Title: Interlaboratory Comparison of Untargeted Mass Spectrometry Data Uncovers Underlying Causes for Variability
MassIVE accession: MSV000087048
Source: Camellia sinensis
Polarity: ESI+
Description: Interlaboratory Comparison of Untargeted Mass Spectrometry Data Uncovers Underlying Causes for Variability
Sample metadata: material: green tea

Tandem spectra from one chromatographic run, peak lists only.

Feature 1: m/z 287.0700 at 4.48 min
<pre>
95.0482   1706
95.0875   2053
100.8577   2559
109.1014   1706
125.0541   1680
128.9817   1706
135.9639   3412
139.0376   10000
151.0400   3334
156.0689   1892
175.9462   1732
181.7961   1840
200.1115   2213
201.0072   1760
207.1296   4080
208.9212   2853
229.1325   3075
231.1339   2587
234.1999   1653
242.1034   1704
245.0143   1840
245.1124   2407
245.1278   2259
249.0348   2592
249.0471   2259
249.0676   2222
257.0048   1680
273.1868   2666
</pre>

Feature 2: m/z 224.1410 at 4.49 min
<pre>
79.0545   1018
91.0528   211
93.0705   2856
94.0725   340
97.9687   716
99.9662   242
101.9501   1697
119.0482   637
121.0655   2363
138.9714   306
141.9617   599
142.9785   210
154.0533   223
165.0542   10000
166.0582   774
182.9630   256
</pre>

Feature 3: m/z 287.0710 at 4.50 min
<pre>
57.9104   4982
108.0426   2310
109.0659   2274
111.0415   3718
114.9579   2624
123.0431   5765
129.1567   8376
131.0836   2708
133.1572   3213
136.0648   2347
139.0422   6092
151.0360   3177
163.0385   2599
163.1122   3897
165.0545   2960
167.0406   2577
168.1525   2383
175.0846   3538
177.1785   3321
184.9724   3682
199.1596   3389
205.0242   2708
215.0989   2599
222.0060   4659
235.0649   2274
246.1239   5054
247.1374   2310
249.0521   10000
</pre>

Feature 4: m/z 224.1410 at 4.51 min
<pre>
58.0644   307
60.0813   299
77.0386   229
79.0558   665
93.0698   2874
94.0742   307
97.9692   1028
101.9503   2150
119.0514   342
121.0664   2785
122.0672   466
132.0444   248
141.9604   543
142.9761   432
165.0557   10000
166.0599   1293
182.9619   287
</pre>

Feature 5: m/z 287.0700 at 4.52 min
<pre>
86.1011   1293
95.0857   2249
107.0895   1961
119.0851   1274
123.1194   1482
131.0865   1313
135.0826   2137
139.0103   1519
139.0228   1695
139.0384   10000
139.0970   1237
147.0466   1492
149.1291   1594
163.0377   1313
165.0561   1836
168.0001   1274
175.0829   1195
183.0285   1594
185.1374   1293
207.0625   1819
217.9830   1143
231.1103   1143
234.0780   1406
243.8728   1181
249.0432   2586
257.1245   1162
258.0293   1369
260.8309   1143
</pre>

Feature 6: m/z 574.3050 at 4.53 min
<pre>
85.0279   1008
95.0844   1348
109.1029   760
123.1188   889
135.1188   560
137.1388   836
145.0511   771
149.1296   580
163.0570   723
201.1627   565
205.1950   748
217.1968   809
261.0270   3882
281.0746   723
321.0492   6772
322.0516   1312
353.0858   774
362.0975   4685
363.0966   1207
407.3580   1934
425.3703   591
460.7389   774
477.7324   830
483.0998   10000
484.1039   2690
505.2590   1128
505.7554   1190
514.7550   840
</pre>

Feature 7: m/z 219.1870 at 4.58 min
<pre>
119.0497   688
121.1026   460
136.9326   1859
163.0376   401
178.1223   638
203.1430   10000
204.1461   1824
</pre>

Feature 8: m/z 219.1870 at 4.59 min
<pre>
58.0641   348
91.0550   351
118.9198   609
119.0492   2160
121.1003   897
135.0434   557
136.9321   4205
161.1314   520
163.0410   1169
178.1207   1920
179.1286   404
179.1642   359
203.1064   364
203.1430   10000
204.1459   1509
</pre>

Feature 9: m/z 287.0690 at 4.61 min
<pre>
60.0381   1650
69.0672   2026
93.0699   2923
107.0796   1879
107.0879   3419
119.0867   2547
123.0439   4023
132.0517   2797
139.0380   10000
153.8475   1708
159.1142   2808
163.0394   5270
163.1521   2055
173.1390   1737
175.1173   1824
185.0184   1969
185.7909   1708
190.0910   1824
205.0483   4110
206.9727   1882
207.0762   2058
212.1219   1997
229.8975   2606
231.1151   1708
247.0351   2085
249.0498   7347
255.0927   1824
269.0903   4023
</pre>

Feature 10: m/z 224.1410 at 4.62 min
<pre>
58.0651   271
60.0804   447
79.0559   1147
91.0532   381
93.0702   4112
94.0788   221
97.9688   800
101.9498   2047
107.0865   263
119.0505   357
121.0640   3499
122.0695   384
137.9664   522
138.9761   255
141.9350   344
141.9592   373
142.9769   213
165.0563   10000
166.0588   1068
182.9612   354
</pre>

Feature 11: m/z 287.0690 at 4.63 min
<pre>
83.8831   4083
84.9672   3063
119.0699   3175
123.0416   3808
124.9987   3308
125.0079   3425
133.1090   3935
135.0814   6869
135.1198   7242
139.0365   8960
147.0462   5849
151.0393   6266
156.9851   2925
163.2018   4179
165.9147   7056
167.0395   4853
173.1004   2879
175.1147   3343
184.7953   3946
207.0834   10000
225.0492   3435
227.0496   3018
241.0889   3018
249.0464   8635
251.0860   2925
269.2698   3389
270.0343   2774
273.1905   5532
</pre>

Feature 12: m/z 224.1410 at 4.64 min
<pre>
58.0647   236
79.0548   421
91.0528   250
93.0700   2866
97.9688   448
101.9504   1583
119.0496   467
121.0650   2223
141.9341   216
141.9583   404
165.0549   10000
166.0570   951
182.9610   350
</pre>

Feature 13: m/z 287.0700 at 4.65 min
<pre>
54.0466   1360
112.1142   1394
123.0397   2286
133.1007   1456
139.0405   10000
140.0015   1562
143.9016   1825
150.9860   1345
159.1131   4950
161.0912   1441
163.1115   1369
164.1163   1585
165.9151   3076
171.1217   1526
175.9519   1562
179.0921   2114
180.0821   1681
185.0940   2475
185.1198   3243
185.9423   1345
188.8754   1466
227.2193   1970
249.0432   6718
253.1796   1571
255.1638   1417
268.0445   1394
273.1910   3290
</pre>

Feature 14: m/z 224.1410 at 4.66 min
<pre>
58.0643   276
60.0804   359
79.0543   736
81.0687   358
91.0553   205
93.0707   2855
94.0738   579
95.0852   303
97.9694   1022
101.9493   1868
119.0482   604
121.0649   2704
121.1026   325
122.0676   437
124.1075   293
137.9645   233
138.9709   269
141.9340   318
141.9586   535
142.9763   221
165.0550   10000
166.0597   709
180.1756   1083
182.9612   306
208.1713   1280
210.1519   221
</pre>

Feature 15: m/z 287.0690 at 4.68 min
<pre>
69.0762   2868
79.0530   2288
81.0342   2505
81.0711   3231
88.9739   2579
99.0444   3340
111.0455   2273
119.0493   3087
123.0479   2796
137.0986   2324
139.0354   10000
147.0406   2723
151.0808   2360
160.9895   2614
163.1111   5885
165.9129   2579
175.1106   2371
206.9333   2470
207.0639   2209
226.2112   2542
232.1502   2761
240.9913   2288
245.1090   3014
249.0476   3594
250.2046   4011
269.9667   2360
271.0642   4539
</pre>

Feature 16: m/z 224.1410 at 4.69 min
<pre>
79.0529   611
81.0706   370
83.0859   427
93.0706   3342
94.0738   505
95.0866   643
97.1033   358
97.9703   851
99.9687   484
101.9505   2519
119.0497   325
120.0543   315
121.0649   3131
125.1006   313
138.9721   438
141.9375   437
141.9575   383
142.9781   494
163.1472   954
165.0548   10000
166.0578   674
173.1333   281
180.1753   1761
181.1616   359
182.9665   272
198.1826   269
208.1701   1787
209.1695   280
</pre>

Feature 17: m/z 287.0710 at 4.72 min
<pre>
81.0684   2236
95.0841   1473
107.0842   2072
119.0829   1664
123.0493   5974
139.0393   10000
145.0984   2372
159.0702   1991
163.0684   1575
165.0580   4335
168.9158   1655
177.0932   2029
197.0831   2127
199.8992   1827
201.8871   1609
203.0443   1991
208.1045   1554
210.0883   1854
213.1506   1841
229.1220   1991
231.0871   1534
231.8602   1473
239.1298   1991
243.1394   1508
243.1604   4163
247.1597   1554
249.0490   5864
263.2039   1583
</pre>

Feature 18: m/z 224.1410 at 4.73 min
<pre>
58.0658   458
60.0805   668
77.0368   223
79.0537   1030
91.0570   328
93.0702   4255
94.0742   396
97.9692   1001
98.9608   200
101.9502   2149
119.0490   436
121.0651   2974
122.0693   246
137.9689   278
141.9572   283
142.9755   591
163.0718   443
165.0556   10000
166.0578   1063
166.0676   411
182.9627   418
</pre>

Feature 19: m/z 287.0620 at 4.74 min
<pre>
95.0854   1008
101.9758   1028
109.0998   3222
117.0728   1424
123.0446   2966
131.1157   1127
133.1017   989
139.0411   10000
145.0954   1424
151.0382   1364
156.0851   1443
158.0802   1404
163.0681   1800
164.0385   1008
166.9096   1225
171.1079   2946
185.8783   1028
186.8870   1048
186.9658   1660
210.0652   1028
212.9356   1265
221.1118   1493
231.1685   1601
235.1276   1443
239.1224   1186
249.0483   4329
250.1532   1069
269.1353   2172
</pre>

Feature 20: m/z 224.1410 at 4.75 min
<pre>
58.0677   214
60.0801   208
79.0549   803
93.0706   2835
97.9695   854
99.9709   204
101.9500   1599
121.0655   2496
137.9656   286
141.9364   221
141.9585   279
165.0552   10000
166.0580   688
182.9630   418
</pre>

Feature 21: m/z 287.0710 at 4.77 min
<pre>
93.0644   2833
95.0453   2160
101.0207   2502
136.0815   2729
139.0334   2813
139.0431   10000
139.8914   3146
147.0251   3032
147.1139   2653
153.0165   3942
156.0370   3032
165.0579   3517
170.1313   2197
207.0729   2236
224.9619   3435
224.9737   2439
245.0462   3032
245.0775   2160
249.0451   9288
253.1266   2387
255.2128   2539
271.1651   2226
</pre>

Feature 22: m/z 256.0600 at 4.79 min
<pre>
165.9776   424
167.9943   214
194.0098   10000
194.0499   218
195.0123   1257
196.0058   1016
</pre>

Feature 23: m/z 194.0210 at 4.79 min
<pre>
71.9518   623
72.9367   903
110.0714   847
113.9638   2792
115.9638   457
135.0441   1753
136.0228   1721
138.0664   10000
139.0690   849
160.0236   417
165.9781   3216
166.9801   521
</pre>

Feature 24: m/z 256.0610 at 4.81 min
<pre>
165.9790   468
167.9940   202
194.0101   10000
195.0122   1234
196.0053   1031
</pre>

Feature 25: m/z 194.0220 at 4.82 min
<pre>
71.9516   624
72.9373   1084
110.0720   556
112.9676   251
113.9641   2869
115.9647   373
135.0441   1603
136.0229   570
136.0483   206
138.0670   10000
139.0691   754
165.9787   1010
166.9790   309
</pre>

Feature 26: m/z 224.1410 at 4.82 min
<pre>
60.0814   211
79.0537   722
93.0705   2545
97.9696   615
101.9501   1892
119.0481   588
121.0654   2871
137.9659   269
138.9749   201
141.9332   232
141.9575   331
142.9761   208
165.0546   10000
166.0592   590
182.9649   330
</pre>

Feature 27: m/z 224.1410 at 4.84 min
<pre>
58.0644   387
60.0822   314
77.0392   204
79.0530   745
91.0539   384
93.0705   2506
94.0719   318
97.9687   1105
101.9505   2160
119.0478   608
121.0657   3046
138.9711   323
141.9363   274
141.9607   305
142.9767   345
165.0553   10000
166.0598   961
</pre>

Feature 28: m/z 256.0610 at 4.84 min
<pre>
136.9306   2996
165.9781   750
194.0104   10000
195.0116   1246
196.0037   1035
</pre>

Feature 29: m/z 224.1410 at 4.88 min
<pre>
58.0641   311
79.0530   619
93.0703   3668
97.9684   693
99.9716   244
101.9502   2272
119.0507   474
121.0646   3109
141.9600   338
165.0542   10000
166.0602   883
182.9634   305
</pre>

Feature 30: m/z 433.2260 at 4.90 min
<pre>
111.0447   709
155.0709   10000
156.0747   757
173.0811   2522
174.0836   256
199.0975   265
217.1076   2821
218.1095   327
261.1335   763
345.1571   545
389.1822   3030
390.1844   593
</pre>
